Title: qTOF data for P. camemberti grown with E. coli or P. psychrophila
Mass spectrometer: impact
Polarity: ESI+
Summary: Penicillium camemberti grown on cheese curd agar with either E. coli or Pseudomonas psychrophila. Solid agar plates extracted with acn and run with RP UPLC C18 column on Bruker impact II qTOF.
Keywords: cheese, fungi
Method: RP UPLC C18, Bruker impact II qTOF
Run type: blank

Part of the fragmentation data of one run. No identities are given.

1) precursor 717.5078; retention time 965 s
strong (>30%): 146.0922 124.0794 114.0902 102.0661 89.0584 87.0428 80.0539 73.0276 70.0640 59.0491

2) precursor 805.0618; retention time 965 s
strong (>30%): 805.0652
medium (5-30%): 803.5259 803.2054 802.8817 802.5853 802.1094 802.0920 801.5965 801.5269 633.5082

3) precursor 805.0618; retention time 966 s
strong (>30%): 124.0801 117.0901 99.0792 89.0590 87.0433 81.0299 59.0484
medium (5-30%): 505.3295 467.3081 133.0844

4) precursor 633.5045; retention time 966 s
strong (>30%): 633.5023
medium (5-30%): 631.4874
weak (<5%): 631.9023 631.4238 630.7672 630.4398 630.0930 407.2931 292.2152 175.1310

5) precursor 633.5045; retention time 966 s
strong (>30%): 523.4667 383.3115 355.2809 124.0793 109.0992 95.0851 89.0585 73.0280 71.0844 67.0533

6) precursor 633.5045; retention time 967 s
strong (>30%): 114.0900 95.0845 89.0592 87.0439 85.0998 85.0631 73.0277 71.0840 71.0487 70.0645

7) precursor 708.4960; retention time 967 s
strong (>30%): 708.4962 706.5264 705.5228 704.5188
medium (5-30%): 706.0204 564.5055 563.4988 233.1734 175.1298 117.0897

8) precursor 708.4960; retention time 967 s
strong (>30%): 564.5024 157.1205 133.0850 124.0796 117.0901 102.0666 99.0791 89.0585 81.0302 80.0531

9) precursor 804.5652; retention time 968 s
strong (>30%): 804.5660
medium (5-30%): 802.6895 802.5975 802.5429 802.0870 634.5035 633.5029 592.4138 418.2854 331.2279

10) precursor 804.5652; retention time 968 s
strong (>30%): 175.1315 117.0897 99.0791 89.0588 87.0425 81.0304
medium (5-30%): 133.0839 124.0800 102.0655 59.0489

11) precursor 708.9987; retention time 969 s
strong (>30%): 564.5035 146.0923 133.0847 124.0797 117.0899 102.0661 99.0790 89.0587 81.0297 73.0274

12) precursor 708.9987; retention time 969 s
strong (>30%): 133.0844 124.0795 114.0900 102.0658 99.0788 95.0839 89.0585 87.0429 73.0277 70.0644

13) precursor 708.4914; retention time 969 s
strong (>30%): 708.4952 706.5247 705.5218
medium (5-30%): 706.0186 705.8111 704.5182 564.5029 563.4976 175.1327 117.0903

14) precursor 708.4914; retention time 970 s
strong (>30%): 564.5060 157.1219 133.0847 124.0800 117.0902 102.0669 99.0796 89.0591 81.0305 73.0274

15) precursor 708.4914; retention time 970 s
strong (>30%): 133.0848 124.0795 114.0903 109.0990 102.0669 89.0590 80.0534 73.0275 70.0646 59.0484

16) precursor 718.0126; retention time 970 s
strong (>30%): 718.0141
medium (5-30%): 716.4761 715.5276 715.4459 715.1503 715.0291 714.5298 575.4973 291.2184 175.1316

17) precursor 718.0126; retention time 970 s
strong (>30%): 352.2313 144.0745 133.0842 124.0796 117.0897 102.0668 99.0790 89.0588 80.0529 73.0272

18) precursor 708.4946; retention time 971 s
strong (>30%): 708.4971 706.5210 705.5236 704.5195
medium (5-30%): 706.5851 706.0170 564.5060 291.2159 175.1327 157.1200

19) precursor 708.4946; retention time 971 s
strong (>30%): 564.5026 157.1217 133.0852 124.0792 117.0904 114.0905 99.0794 89.0587 81.0302 73.0273

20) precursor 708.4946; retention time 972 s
strong (>30%): 133.0844 124.0791 117.0896 114.0897 102.0660 95.0843 89.0584 87.0428 73.0266 70.0636

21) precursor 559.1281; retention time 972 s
strong (>30%): 559.1270
medium (5-30%): 372.0953
weak (<5%): 557.3590 556.6982 556.1672 542.7724 522.8479 374.0914 373.0993 371.0956

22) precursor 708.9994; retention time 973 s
strong (>30%): 708.9967 706.5262 705.5220
medium (5-30%): 707.4650 706.4783 706.0172 564.5062 293.2009 157.1209 99.0779

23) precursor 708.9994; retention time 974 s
strong (>30%): 177.1104 157.1210 117.0897 115.0740 114.0904 99.0794 89.0589 87.0436 81.0307 80.0527

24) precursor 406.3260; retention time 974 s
strong (>30%): 406.3260
medium (5-30%): 211.2020
weak (<5%): 384.2650 382.8156 368.1509 366.7082 364.9043 360.3223 327.9768 238.9073

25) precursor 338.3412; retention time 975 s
strong (>30%): 338.3388
medium (5-30%): 336.2370 336.2140 336.1857 322.3480 318.8823 267.1909 252.8732 141.1260 117.0890

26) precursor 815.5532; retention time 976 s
strong (>30%): 815.5547 813.5782 813.0757
weak (<5%): 813.1931 812.5451 811.5993 722.5132 572.0027 370.0168 244.1882

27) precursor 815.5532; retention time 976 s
strong (>30%): 815.5537
medium (5-30%): 679.4497 621.4171 563.3751 175.1317 146.0916 117.0895 99.0789 89.0578 80.0534

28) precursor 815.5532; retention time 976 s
strong (>30%): 815.5533
medium (5-30%): 447.2865 389.2451 133.0844 117.0903 114.0899 102.0663 99.0787 89.0599 81.0294

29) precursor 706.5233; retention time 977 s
strong (>30%): 704.5172
medium (5-30%): 706.5202 563.4995 291.2130 215.1626 157.1218
weak (<5%): 703.5441 380.7611 351.2415 322.2199

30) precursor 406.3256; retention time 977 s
strong (>30%): 406.3263
weak (<5%): 403.3745 402.2382 374.2690 363.8211 355.1637 205.0578 166.0280 137.1312 113.1336

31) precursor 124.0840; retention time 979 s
strong (>30%): 57.9339
medium (5-30%): 121.0796 119.9508 83.9391 82.0520 80.0497 79.0254 78.0351 67.0398 64.9264

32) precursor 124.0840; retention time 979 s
strong (>30%): 57.9343
medium (5-30%): 91.9392 82.0502 80.0483 65.0364 64.9262 63.0224 59.9300
weak (<5%): 94.9456

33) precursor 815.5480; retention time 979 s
strong (>30%): 815.5537 813.5809
medium (5-30%): 813.0795
weak (<5%): 813.8804 813.6887 812.9630 622.3606 417.2470 318.9491 175.1327

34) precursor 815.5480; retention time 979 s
strong (>30%): 815.5549
medium (5-30%): 679.4537 505.3321 447.2906 389.2464 117.0904 102.0671 99.0798 89.0591 87.0422

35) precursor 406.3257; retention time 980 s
strong (>30%): 406.3278
medium (5-30%): 404.2426 265.2824 184.9803
weak (<5%): 396.2245 381.8174 355.2804 328.1777 266.2574 101.0699

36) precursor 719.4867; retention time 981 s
strong (>30%): 719.4864 717.5115 717.0094
weak (<5%): 717.1721 716.5174 716.0328 291.2146 233.1728

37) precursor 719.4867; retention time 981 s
strong (>30%): 719.4866
medium (5-30%): 157.1210 133.0844 124.0795 99.0792 89.0588 81.0301 73.0275
weak (<5%): 117.0907 102.0659

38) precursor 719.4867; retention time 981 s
strong (>30%): 719.4872
medium (5-30%): 698.4656 133.0850 124.0796 114.0903 102.0663 99.0792 89.0584 80.0534 73.0279

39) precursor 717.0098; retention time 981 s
strong (>30%): 717.0098
medium (5-30%): 715.0343 714.5316
weak (<5%): 715.4652 714.4575 713.4398 407.2928 291.2116 233.1728 117.0899

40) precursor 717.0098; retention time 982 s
strong (>30%): 698.9652 698.4662 133.0842 117.0899 114.0900 102.0671 99.0791 89.0585 81.0297 73.0275

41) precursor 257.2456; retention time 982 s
strong (>30%): 257.2460
medium (5-30%): 235.8953 233.8966 217.8813 215.8872 117.0891 97.0991 89.0587 85.0994 83.0837

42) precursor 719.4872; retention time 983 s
strong (>30%): 719.4879 717.5126 717.0099
weak (<5%): 716.5190 716.4682

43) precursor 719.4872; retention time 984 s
strong (>30%): 719.4878
medium (5-30%): 698.4651 115.0736 114.0905 99.0791 89.0585 87.0434 81.0299 80.0529 70.0641

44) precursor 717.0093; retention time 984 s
strong (>30%): 717.0087
medium (5-30%): 715.0328 714.5311
weak (<5%): 715.4673 714.4496 713.4722 713.4448 708.4958 233.1732 175.1321

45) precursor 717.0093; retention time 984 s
strong (>30%): 177.1101 157.1208 146.0916 124.0786 117.0901 102.0669 99.0799 89.0590 81.0299 73.0266

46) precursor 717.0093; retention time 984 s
strong (>30%): 698.9665 698.4639 117.0894 114.0899 102.0662 99.0795 89.0590 81.0305 80.0538 73.0275

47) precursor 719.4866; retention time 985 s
strong (>30%): 719.4875 717.5117 717.0096
weak (<5%): 716.5198 716.0380

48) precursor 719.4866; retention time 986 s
strong (>30%): 719.4872
medium (5-30%): 698.9651 698.4637 114.0899 102.0666 99.0797 89.0592 73.0277
weak (<5%): 124.0797 87.0428

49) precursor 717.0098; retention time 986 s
strong (>30%): 717.0100
medium (5-30%): 715.0338 714.5327
weak (<5%): 715.4847 715.1365 714.4502 713.9932 713.4557 709.0005 233.1758

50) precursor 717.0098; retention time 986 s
strong (>30%): 157.1215 124.0792 117.0899 99.0796 89.0592 81.0301 73.0275
medium (5-30%): 115.0746 102.0665 80.0531

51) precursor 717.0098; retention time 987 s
strong (>30%): 698.9655 698.4660 157.1204 117.0897 114.0904 102.0670 99.0798 89.0588 87.0431 73.0273

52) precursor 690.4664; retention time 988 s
strong (>30%): 690.4672 688.4902 687.9897
weak (<5%): 687.8011 687.4725 687.1329 686.7981 233.1727 175.1305 117.0910

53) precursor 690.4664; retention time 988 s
strong (>30%): 690.4656
medium (5-30%): 117.0896 102.0656 99.0791 89.0587 87.0423
weak (<5%): 133.0842 124.0798 81.0299 73.0271

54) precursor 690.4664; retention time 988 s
strong (>30%): 690.4661
medium (5-30%): 133.0854 124.0793 117.0902 114.0902 102.0666 99.0793 89.0589 87.0428 73.0274

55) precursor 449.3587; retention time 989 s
strong (>30%): 449.3562
weak (<5%): 447.3683 447.2759 447.2218 447.1796 405.8372 308.2811 282.9511 226.9483 141.1610

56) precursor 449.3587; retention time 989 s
strong (>30%): 156.0754 149.0224 127.0353 112.0467 109.1016 95.0455 83.0865 81.0683 77.0044
medium (5-30%): 217.9517

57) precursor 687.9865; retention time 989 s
strong (>30%): 687.9897
medium (5-30%): 686.0138 685.5127
weak (<5%): 686.4340 685.8345 685.4543 685.1846 685.1417 591.1852 117.0899

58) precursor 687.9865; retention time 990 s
strong (>30%): 133.0849 124.0791 117.0900 115.0740 102.0656 99.0790 89.0590 87.0427 81.0300 80.0522

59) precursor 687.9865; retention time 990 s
strong (>30%): 371.2359 133.0844 117.0904 114.0903 102.0664 99.0793 89.0590 87.0429 81.0293 73.0276

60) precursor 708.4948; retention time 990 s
strong (>30%): 708.4967
medium (5-30%): 706.5201 706.0202 705.5231 322.2204 273.2033 264.1791 215.1625 157.1207
weak (<5%): 293.1992

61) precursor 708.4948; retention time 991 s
strong (>30%): 429.2777 157.1218 117.0897 115.0747 114.0903 102.0664 99.0794 89.0589 81.0685 81.0303

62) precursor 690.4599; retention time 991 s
strong (>30%): 690.4657
medium (5-30%): 102.0664
weak (<5%): 133.0842 124.0796 117.0896 99.0798 89.0588 87.0429 81.0304 73.0272

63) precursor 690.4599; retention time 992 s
strong (>30%): 690.4656
medium (5-30%): 133.0847 117.0895 114.0908 102.0664 99.0804 89.0588 87.0428 80.0535 73.0279

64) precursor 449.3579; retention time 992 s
strong (>30%): 449.3578
weak (<5%): 447.4059 447.3494 447.2868 438.7431 216.9195 175.0948 141.1649

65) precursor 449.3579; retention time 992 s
strong (>30%): 447.3852 337.1613 333.1696 283.2724 215.0897 189.0699 156.0771 142.0489 127.0367 90.9772

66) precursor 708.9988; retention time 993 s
strong (>30%): 708.9982
medium (5-30%): 707.0200 706.5209 706.0184 380.2617 293.1996 273.2031 215.1625 157.1214 99.0795

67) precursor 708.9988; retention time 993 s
strong (>30%): 157.1210 115.0742 99.0793 81.0302
medium (5-30%): 371.2372 124.0792 117.0900 102.0667 89.0590 59.0483

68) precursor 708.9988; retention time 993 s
strong (>30%): 157.1207 115.0738 99.0794 89.0586 81.0301
medium (5-30%): 371.2378 114.0898 102.0666 87.0429 73.0272

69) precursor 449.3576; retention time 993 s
strong (>30%): 449.3565
weak (<5%): 447.7585 447.3771 447.3285 447.2819 384.7430 306.8835 294.9338 167.0450 141.1599

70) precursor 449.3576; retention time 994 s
strong (>30%): 377.1946 337.1600 156.0710 149.0209 127.0334 109.0932 108.0553 90.9760 83.0853 69.0743

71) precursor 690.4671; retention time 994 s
strong (>30%): 690.4668 687.9893
medium (5-30%): 688.4916
weak (<5%): 687.5527 687.1340

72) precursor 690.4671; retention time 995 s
strong (>30%): 690.4658
medium (5-30%): 133.0856 124.0793 114.0904 102.0666 99.0805 89.0584 87.0427 80.0537 73.0273

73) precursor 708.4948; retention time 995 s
strong (>30%): 708.4960
medium (5-30%): 706.5208 706.0187 380.2621 322.2202 264.1801 215.1622 157.1207
weak (<5%): 705.5223 273.2027

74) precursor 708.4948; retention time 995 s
strong (>30%): 157.1206 117.0898 115.0739 99.0794 81.0301
medium (5-30%): 371.2391 101.0948 89.0587 81.0686 73.0277

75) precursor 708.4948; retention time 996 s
strong (>30%): 157.1212 115.0741 99.0793 89.0585 81.0685 81.0301
medium (5-30%): 429.2774 371.2381 102.0656 73.0271

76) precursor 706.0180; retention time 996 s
strong (>30%): 706.0183 157.1212
medium (5-30%): 698.0070 697.5051 351.2418 331.2445 322.2213 293.2002 273.2034 215.1621

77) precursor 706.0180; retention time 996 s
strong (>30%): 157.1209 117.0902 99.0794 81.0299
medium (5-30%): 563.4998 429.2800 146.0933 115.0747 89.0589 59.0479

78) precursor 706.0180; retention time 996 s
strong (>30%): 429.2802 157.1214 117.0899 115.0742 99.0797 89.0586 81.0688 81.0303 73.0276 59.0487

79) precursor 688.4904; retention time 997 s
strong (>30%): 124.0804 117.0904 102.0661 99.0791 89.0588 87.0433 80.0528 73.0280 70.0633 59.0485

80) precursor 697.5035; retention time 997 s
strong (>30%): 697.5058 273.2037 215.1636 157.1211
medium (5-30%): 331.2449 291.2144 233.1718 175.1317 117.0897 99.0799

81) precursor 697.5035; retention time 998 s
strong (>30%): 124.0795 117.0901 115.0743 99.0793 89.0582 87.0427 73.0269
medium (5-30%): 133.0849 114.0898 59.0488

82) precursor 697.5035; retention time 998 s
strong (>30%): 133.0845 124.0786 117.0896 114.0897 102.0665 89.0589 87.0427 80.0535 73.0274 59.0481

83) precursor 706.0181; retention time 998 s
strong (>30%): 706.0184 157.1212
medium (5-30%): 697.5046 380.2606 351.2419 331.2446 322.2179 293.1989 273.2038 215.1633

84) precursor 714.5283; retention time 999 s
strong (>30%): 714.5318
medium (5-30%): 712.8204 712.5051 712.4634 712.0021 711.5041 233.1738
weak (<5%): 712.7020 712.1013 708.5001

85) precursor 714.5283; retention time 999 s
strong (>30%): 157.1212 117.0897 115.0743 99.0794 81.0300
medium (5-30%): 712.0009 146.0927 124.0793 102.0661 89.0589

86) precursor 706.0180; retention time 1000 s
strong (>30%): 157.1210 117.0902 99.0796 81.0301
medium (5-30%): 563.5016 371.2371 115.0741 101.0946 89.0584 87.0428

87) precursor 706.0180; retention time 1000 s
strong (>30%): 429.2795 157.1215 115.0748 99.0796 81.0301
medium (5-30%): 371.2368 117.0907 89.0592 73.0273 59.0482

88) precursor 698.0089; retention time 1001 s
strong (>30%): 698.0054 273.2039 215.1623 157.1205 99.0791
medium (5-30%): 349.2559 331.2457 291.2140 233.1721 101.0960

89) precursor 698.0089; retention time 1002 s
strong (>30%): 177.1104 133.0850 124.0792 117.0900 115.0741 102.0664 99.0801 89.0578 87.0427 73.0274

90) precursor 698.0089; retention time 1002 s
strong (>30%): 133.0847 124.0794 117.0899 114.0896 102.0669 89.0591 87.0433 80.0523 73.0276 59.0487

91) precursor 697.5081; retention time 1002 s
strong (>30%): 697.5059 273.2042 215.1626 157.1217 99.0797
medium (5-30%): 331.2437 291.2152 233.1723 175.1310 117.0902

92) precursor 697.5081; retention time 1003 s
strong (>30%): 117.0900 115.0746 114.0911 102.0660 99.0797 89.0587 87.0429 80.0531 73.0277 59.0482

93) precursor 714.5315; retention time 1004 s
strong (>30%): 714.5314
medium (5-30%): 713.0076 712.7939 712.4955 712.1310 712.0036 711.5026
weak (<5%): 711.4630 711.0115 175.1310

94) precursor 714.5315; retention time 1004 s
strong (>30%): 157.1211 99.0796 81.0302
medium (5-30%): 371.2365 124.0789 117.0902 115.0748 102.0663 89.0590 87.0426

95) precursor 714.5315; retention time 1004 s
strong (>30%): 698.4633 157.1213 115.0743 99.0796 81.0301
medium (5-30%): 698.9672 117.0892 102.0659 89.0587 87.0433

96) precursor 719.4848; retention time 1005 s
strong (>30%): 719.4871 717.5112 717.0094

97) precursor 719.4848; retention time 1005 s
strong (>30%): 719.4873
medium (5-30%): 698.4642
weak (<5%): 699.4666 698.9653 157.1217 99.0793 89.0589 81.0301 80.0532 59.0479

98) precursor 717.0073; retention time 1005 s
strong (>30%): 717.0107
medium (5-30%): 715.0353 714.5333
weak (<5%): 715.4565 713.9913 713.8518 713.4806 708.4862

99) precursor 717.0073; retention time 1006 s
strong (>30%): 157.1211 99.0793 81.0302
medium (5-30%): 698.4648 429.2805 371.2377 146.0923 117.0898 115.0744 89.0587

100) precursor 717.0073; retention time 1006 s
strong (>30%): 698.9647 698.4632 157.1210 115.0745 99.0794 89.0587 81.0300
medium (5-30%): 699.4663 371.2371 59.0484

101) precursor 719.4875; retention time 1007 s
strong (>30%): 719.4870 717.5110 717.0093

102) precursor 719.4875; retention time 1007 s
strong (>30%): 719.4875
weak (<5%): 698.4636 429.2797 157.1210 117.0901 115.0742 101.0949 99.0793 87.0433 81.0304

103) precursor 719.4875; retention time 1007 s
strong (>30%): 719.4877
medium (5-30%): 698.9655 698.4634 99.0792
weak (<5%): 699.4662 371.2375 157.1217 115.0744 81.0687 81.0299

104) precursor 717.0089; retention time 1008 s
strong (>30%): 717.0098
medium (5-30%): 715.0336 714.5329
weak (<5%): 715.4532 714.6174 713.4859 713.4418

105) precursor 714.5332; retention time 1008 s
strong (>30%): 714.5320
medium (5-30%): 712.5060 712.0012 711.5007
weak (<5%): 713.0033 711.7479 711.4593 708.9976 708.4977 233.1742

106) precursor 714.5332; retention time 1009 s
strong (>30%): 157.1210 99.0796 81.0303
medium (5-30%): 712.0005 711.5006 117.0899 115.0743 101.0953 89.0588 59.0480

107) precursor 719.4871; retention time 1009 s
strong (>30%): 719.4870 717.5109 717.0095

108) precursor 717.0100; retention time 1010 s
strong (>30%): 717.0104
medium (5-30%): 715.0347 714.5325
weak (<5%): 714.7162

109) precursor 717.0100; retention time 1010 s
strong (>30%): 157.1209 99.0793 81.0300
medium (5-30%): 698.4675 429.2799 371.2392 117.0899 115.0742 89.0588 87.0432

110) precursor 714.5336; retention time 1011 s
strong (>30%): 157.1215 99.0795 81.0301
medium (5-30%): 712.0012 711.5027 371.2367 117.0903 115.0745 89.0586 87.0432

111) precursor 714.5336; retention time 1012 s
strong (>30%): 714.5326
medium (5-30%): 712.5033 712.0027 711.5019 711.0061
weak (<5%): 713.0025 712.7665 712.4612 712.1689 711.9439

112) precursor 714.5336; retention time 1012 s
strong (>30%): 157.1207 99.0794 81.0299
medium (5-30%): 712.0038 711.4984 371.2379 117.0903 115.0744 101.0949 89.0584

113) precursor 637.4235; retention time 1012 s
strong (>30%): 637.4257 635.7754 634.5070
medium (5-30%): 635.5076 635.4182 634.7859 634.4567 634.1259 618.4697 383.3118

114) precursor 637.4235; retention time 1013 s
strong (>30%): 447.2925 409.2648 146.0910 143.1049 124.0775 89.0578 87.0423 85.0646 81.0304 73.0273

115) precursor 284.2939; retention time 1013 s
strong (>30%): 284.2931 261.8937 243.8813
medium (5-30%): 282.2760 263.8879 262.8907 260.0746 245.8828 244.8812 166.9866

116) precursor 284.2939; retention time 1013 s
strong (>30%): 230.8741 166.9816 116.9724 115.9635 76.9327 74.9368 57.9360
medium (5-30%): 92.0463 81.0689 72.0435

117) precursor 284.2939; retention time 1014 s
strong (>30%): 79.0522 74.9365 57.9342
medium (5-30%): 204.8638 193.0986 191.8691 115.9639 76.9305 69.0678 67.0531

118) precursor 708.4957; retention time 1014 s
strong (>30%): 708.4969
medium (5-30%): 706.5200 706.0190 322.2204 293.2003 215.1629 157.1218
weak (<5%): 351.2408 273.2039 99.0793
